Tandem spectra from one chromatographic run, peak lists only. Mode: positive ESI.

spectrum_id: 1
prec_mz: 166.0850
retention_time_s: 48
mzs: [64.9351,76.0838,103.0509,103.9502,104.0588,105.0663,107.0465,107.0650,107.0815,108.0529,109.0409,109.0593,111.0017,111.9970,118.0640,120.0808,120.1000,123.0461,139.0460,141.0547,148.0385,148.1038]
intensities: [89,110,416,99,126,150,118,156,121,113,131,150,113,118,94,1000,295,102,94,123,126,110]

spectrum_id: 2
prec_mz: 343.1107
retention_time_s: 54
mzs: [46.9265,105.0331,112.0875,116.0075,123.0386,127.0261,132.9521,163.0762,165.0875,166.0733,166.1066,181.0519,183.0984,183.1648,184.1086,185.1125,185.1336,193.0990,200.0829,211.0890,244.0662,311.2345]
intensities: [96,230,86,81,86,76,76,522,81,78,100,140,1000,78,133,86,88,76,90,88,95,79]

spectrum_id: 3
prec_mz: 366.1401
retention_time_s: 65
mzs: [90.9487,164.0677,165.0881,178.1206,179.0853,181.0829,183.0994,190.0165,197.9984,199.0687,202.1216,206.0788,207.0600,209.0788,243.0978,265.0161,265.1391,277.1388,279.0621,296.2331,339.8948,366.1416]
intensities: [335,310,316,290,310,290,1000,310,297,297,413,355,787,516,303,303,355,374,355,303,316,800]

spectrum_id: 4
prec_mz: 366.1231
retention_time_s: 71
mzs: [65.0521,112.0789,122.1191,147.8206,159.1159,171.0661,180.0845,181.0803,183.1003,184.1176,187.0404,191.0925,201.0402,205.0770,209.1013,237.0774,237.1600,239.0932,246.0988,301.3096,304.1362,363.2429]
intensities: [427,403,427,436,387,581,468,637,1000,411,420,444,387,460,411,387,395,427,460,420,411,460]

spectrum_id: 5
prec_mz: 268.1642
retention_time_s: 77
mzs: [100.0384,109.0702,127.0083,133.1012,153.0645,157.0857,164.0704,175.1266,179.1014,181.1189,182.0487,183.0885,189.0257,189.1323,191.0322,194.1228,202.7838,203.0218,249.1123,249.1481,250.1428,268.1626]
intensities: [594,584,445,456,525,594,445,456,485,574,456,495,475,525,465,515,485,475,515,792,584,1000]

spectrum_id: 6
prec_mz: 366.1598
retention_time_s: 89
mzs: [70.8939,88.0219,98.9791,162.0795,181.0848,183.0976,187.0433,199.0632,205.1268,207.0615,208.0756,209.0153,209.0787,215.0582,231.1387,232.9926,288.8260,295.0674,299.2734,331.1246,349.2019,364.2559]
intensities: [186,253,186,181,215,1000,198,236,198,308,202,211,342,224,219,181,224,186,186,202,224,257]

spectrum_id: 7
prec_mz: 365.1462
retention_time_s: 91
mzs: [126.9721,137.0597,157.0730,162.0844,171.0842,181.0454,183.0047,183.0998,188.0712,200.0741,200.0966,205.0795,207.0637,211.0379,215.0752,235.0820,249.0615,253.1452,261.0555,279.1016,321.0876,363.2501]
intensities: [156,141,150,165,162,206,144,1000,194,141,156,241,150,138,153,162,212,232,150,177,144,162]

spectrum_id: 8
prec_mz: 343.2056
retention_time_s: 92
mzs: [57.0799,100.9352,105.0328,106.0365,134.0524,163.0847,169.9753,177.0207,180.9981,181.0475,181.0836,183.0992,184.1032,185.0819,185.1024,195.0877,198.9899,200.0685,207.0817,223.0864,247.8486,282.0160]
intensities: [34,53,172,34,36,39,35,39,34,33,103,1000,90,40,46,48,43,33,35,41,40,41]

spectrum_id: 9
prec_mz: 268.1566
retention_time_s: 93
mzs: [107.0872,127.1067,132.8854,137.0226,143.0034,145.1108,159.0155,162.0767,169.0124,171.0842,171.1363,195.0989,199.0853,203.0299,205.1149,225.0988,229.0172,249.1442,250.1424,251.1210,255.0853,268.1588]
intensities: [368,316,327,310,339,333,491,304,304,298,310,316,287,316,287,298,292,713,298,310,304,1000]

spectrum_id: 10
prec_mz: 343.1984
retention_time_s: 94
mzs: [61.0235,89.8937,105.0341,106.0351,121.0690,124.0253,131.1014,135.0445,147.1591,155.0761,162.0821,163.0733,167.0727,179.0376,181.0811,183.0987,184.1010,185.0823,197.1042,199.0633,200.9869,303.2079]
intensities: [94,90,186,83,73,90,90,78,81,78,75,130,83,91,264,1000,358,75,75,86,81,96]

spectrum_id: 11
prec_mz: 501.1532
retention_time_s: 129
mzs: [161.9228,199.1005,225.1080,229.0096,235.0920,247.9496,261.1110,268.0814,268.8535,279.8239,281.0960,291.0306,291.0578,299.1045,300.1413,301.1067,314.0478,365.1340,369.1151,371.0929,477.4188,501.1546]
intensities: [106,116,156,106,123,111,123,118,130,127,109,120,118,116,144,123,125,109,182,109,120,1000]

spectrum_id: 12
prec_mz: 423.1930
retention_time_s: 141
mzs: [137.0603,140.0359,141.0961,144.0760,157.0537,165.0568,178.0017,178.8703,179.0698,181.0550,189.0151,191.0051,202.8267,205.9424,223.0948,223.1327,224.0952,225.1095,226.0927,261.1144,272.9973,383.1174]
intensities: [60,56,65,56,64,79,64,64,56,68,57,76,60,76,1000,65,150,605,67,62,58,57]

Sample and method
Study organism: Homo sapiens
Acquired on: maXis
Preparation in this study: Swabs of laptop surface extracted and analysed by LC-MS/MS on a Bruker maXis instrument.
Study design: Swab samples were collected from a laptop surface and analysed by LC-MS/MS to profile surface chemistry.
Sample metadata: material: laptop surface swab; setting: laptop surface
Dataset: laptop v3
Accession: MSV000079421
